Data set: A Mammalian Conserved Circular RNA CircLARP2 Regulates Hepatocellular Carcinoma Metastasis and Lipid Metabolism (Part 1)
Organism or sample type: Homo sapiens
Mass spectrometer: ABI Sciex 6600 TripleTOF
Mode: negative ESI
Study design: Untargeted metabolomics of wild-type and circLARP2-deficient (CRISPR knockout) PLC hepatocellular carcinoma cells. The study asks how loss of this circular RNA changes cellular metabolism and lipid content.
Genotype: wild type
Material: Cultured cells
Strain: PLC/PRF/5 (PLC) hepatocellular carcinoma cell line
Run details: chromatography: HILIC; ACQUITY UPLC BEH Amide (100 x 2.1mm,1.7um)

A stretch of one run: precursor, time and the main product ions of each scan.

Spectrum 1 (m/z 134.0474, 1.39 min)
65.0167 67
80.9637 33
92.0268 100
107.0368 100
134.0456 67

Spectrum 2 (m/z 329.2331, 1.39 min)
41.9994 5
58.0062 5
59.0165 10
61.9891 10
89.0215 10
108.0466 25
129.0562 10
199.1355 20
201.1053 10
221.1532 15
236.1043 20
269.2436 10
311.2202 15
329.2372 100

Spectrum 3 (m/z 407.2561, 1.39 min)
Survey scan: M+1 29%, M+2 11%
59.0100 2
61.9869 4
78.9609 43
80.9157 2
104.9781 2
110.9889 39
111.0215 4
129.0530 11
167.0096 100
239.2388 57
240.2374 4
265.1438 4
329.2295 6
375.2361 4

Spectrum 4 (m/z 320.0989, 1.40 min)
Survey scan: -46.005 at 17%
59.0144 21
61.9925 100
78.9235 21
79.9554 10
80.9132 10
92.9226 10
96.0173 10
111.0200 21
116.9269 21
119.9470 31
129.0546 52
152.0819 81
172.1014 21
277.0626 21

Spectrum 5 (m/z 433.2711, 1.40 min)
59.0154 11
61.9891 9
78.9572 18
80.9182 7
110.9845 15
116.9299 7
129.0562 100
153.0556 7
167.0114 33
169.0477 7
209.1122 11
265.2536 12
281.1024 30
375.0238 47

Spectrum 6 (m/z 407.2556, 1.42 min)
59.0133 7
61.9892 7
78.9585 54
80.9157 2
110.9831 54
111.0230 3
119.9424 2
129.0595 10
137.0031 2
146.9620 3
167.0096 100
239.2368 50
375.2308 7
407.2502 92

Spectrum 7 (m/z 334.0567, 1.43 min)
61.9881 50
74.0069 100
75.0111 12
79.9618 12
80.9663 25
116.9254 12
129.0579 25
130.0543 12
134.0522 25
146.9671 12
163.8919 25
163.9009 25
166.0957 62
180.0287 12

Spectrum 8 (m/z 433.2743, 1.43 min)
59.0123 15
59.0187 10
61.9870 10
78.9610 30
80.9145 15
110.9861 15
110.9950 10
129.0580 91
167.0152 83
265.2562 25
281.0957 20
375.0296 100
376.0344 26
433.2732 51

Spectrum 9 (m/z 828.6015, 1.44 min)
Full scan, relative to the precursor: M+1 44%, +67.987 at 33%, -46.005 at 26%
96.9614 10
111.0201 29
113.0264 10
129.0564 48
327.2239 19
536.5008 19
698.5587 29
746.5124 38
754.5732 100
754.6118 29
776.5466 19
778.5762 19
778.6076 19
828.6034 19

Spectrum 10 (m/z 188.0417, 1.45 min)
41.9985 100
59.0241 3
61.9837 3
63.9651 8
79.9518 3
96.9628 3
102.0263 3
125.8914 3
145.0486 5
159.0126 3
160.0224 5
160.0402 8
173.0781 3
173.0892 3

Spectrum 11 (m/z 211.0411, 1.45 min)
41.9958 8
45.9930 23
59.0177 15
60.0171 8
61.9881 38
67.0054 15
78.9610 15
80.9651 15
107.0151 15
123.0384 15
129.0611 100
135.0154 23
153.0332 40
181.0256 23

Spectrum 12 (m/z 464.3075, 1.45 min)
61.9859 30
80.9183 15
96.9656 15
111.0201 15
129.0547 45
135.0171 15
140.0079 15
196.0348 45
282.2441 30
353.0430 45
353.0588 30
375.0323 59
391.0116 30
464.3099 100

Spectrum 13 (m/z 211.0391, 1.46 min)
41.9986 50
44.9979 25
45.9912 50
45.9969 25
59.0166 25
61.9904 50
67.0055 25
78.9186 25
78.9611 25
107.0108 25
129.0564 100
135.0302 50
153.0263 75
153.0454 75

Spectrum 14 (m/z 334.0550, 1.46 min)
41.9958 25
61.9870 100
65.9982 25
71.9913 25
74.0057 100
75.0124 25
78.9211 25
111.0187 50
115.0310 25
116.0414 25
129.0564 25
163.9011 50
166.0905 50
225.1501 75

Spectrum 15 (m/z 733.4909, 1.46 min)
61.9904 12
255.2354 12
281.2490 24
283.2674 12
646.4647 12
659.5164 100
660.3900 12
660.4839 12
715.4726 24
733.4939 47

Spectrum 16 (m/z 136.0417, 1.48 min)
41.0037 33
61.9870 100
65.0145 33
65.9993 33
66.0062 33
78.0447 33
79.9580 67
80.9651 33
92.0471 33
93.0338 33
100.9265 33
107.0441 33
109.9390 100
118.0342 67

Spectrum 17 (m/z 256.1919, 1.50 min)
42.0013 44
61.9903 100
74.0238 22
78.9198 22
79.9580 22
79.9630 22
96.9587 44
111.0201 34
116.9285 34
131.0417 22
136.0181 22
170.9973 56
195.1740 72
239.1630 56

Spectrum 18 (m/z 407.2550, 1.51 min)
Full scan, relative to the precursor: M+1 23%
59.0165 5
61.9869 4
78.9597 38
80.9170 2
110.9830 70
111.0156 2
129.0546 5
134.0472 27
167.0078 100
239.2388 51
240.2505 2
356.0429 2
375.2279 9
407.2557 78

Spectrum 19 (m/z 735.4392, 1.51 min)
78.9584 8
167.0150 15
239.2345 23
353.0347 15
375.0320 15
375.2225 15
407.2557 37
620.3734 15
657.4529 100
657.4781 37
661.5088 15
661.5341 15
685.5172 37
735.4424 15

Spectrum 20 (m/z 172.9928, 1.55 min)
61.9869 15
76.9697 15
79.9579 100
93.0337 15
98.9542 15
108.0203 59
109.0274 15
116.0564 15
136.9356 59
143.0584 15
172.9910 59

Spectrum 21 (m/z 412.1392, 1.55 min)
59.0122 4
61.9858 4
71.0441 4
115.0414 59
116.0397 4
116.0700 4
134.0472 100
296.0774 8
353.0479 16
354.0201 8
354.0439 25
356.0429 16
375.0211 34
376.0204 32

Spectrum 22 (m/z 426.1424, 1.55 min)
61.9869 6
80.9170 2
115.0459 4
121.9404 2
129.0578 100
134.0537 4
212.0627 2
341.0698 2
348.2984 2
353.0426 10
354.0572 6
376.0122 2
390.9862 2
391.0168 6

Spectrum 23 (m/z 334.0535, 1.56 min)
61.9892 25
74.0080 100
75.0123 50
80.9675 50
115.0429 75
134.0440 50
166.0884 50
166.0992 25
171.9963 25
180.0361 25
181.1559 50
225.1602 50
242.1797 50
334.0581 75

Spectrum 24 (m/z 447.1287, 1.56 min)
59.0154 67
80.9195 67
114.0458 67
115.0414 33
129.0530 67
134.0423 67
134.0521 67
137.0705 33
146.9687 33
148.0370 33
281.0530 100
287.1301 67
287.1467 67
388.0743 67

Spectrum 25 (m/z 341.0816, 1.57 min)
59.0154 18
61.9858 12
61.9891 6
76.9696 6
80.9157 6
87.0571 6
94.9874 12
96.9586 12
121.9435 12
129.0498 12
146.0758 18
146.0877 18
281.2438 12
341.0775 100

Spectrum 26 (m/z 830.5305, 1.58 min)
61.9891 10
134.0472 10
146.9670 5
267.2208 5
281.2509 10
506.3080 5
593.1425 5
700.5350 10
744.5203 5
746.5154 5
748.5092 15
748.5323 15
756.5422 100
770.5664 15

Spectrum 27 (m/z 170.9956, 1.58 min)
41.0019 4
42.0030 7
59.0133 11
59.0241 4
79.9567 7
89.0228 4
91.0373 4
96.9627 100
116.0518 14
141.0438 45
143.0618 20
144.0433 7
170.9990 11

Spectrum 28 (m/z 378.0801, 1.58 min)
61.9869 7
78.9197 7
80.9170 61
96.9572 7
107.0382 13
115.0399 13
119.9485 7
129.0514 13
134.0456 100
141.0471 20
171.1387 7
236.0935 7
293.1663 7

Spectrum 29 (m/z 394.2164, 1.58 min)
79.9554 25
80.9157 25
115.0353 25
119.9454 25
129.0546 100
130.0847 25
134.0358 25
134.0472 50
168.0681 25
192.0495 25
193.0478 25
241.0679 25
242.0529 25
272.0823 25

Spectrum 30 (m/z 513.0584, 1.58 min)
80.9157 7
129.0562 22
134.0472 7
152.9965 7
157.1240 7
192.0475 7
286.2498 7
296.8588 7
353.0505 22
375.0238 100
376.0312 15
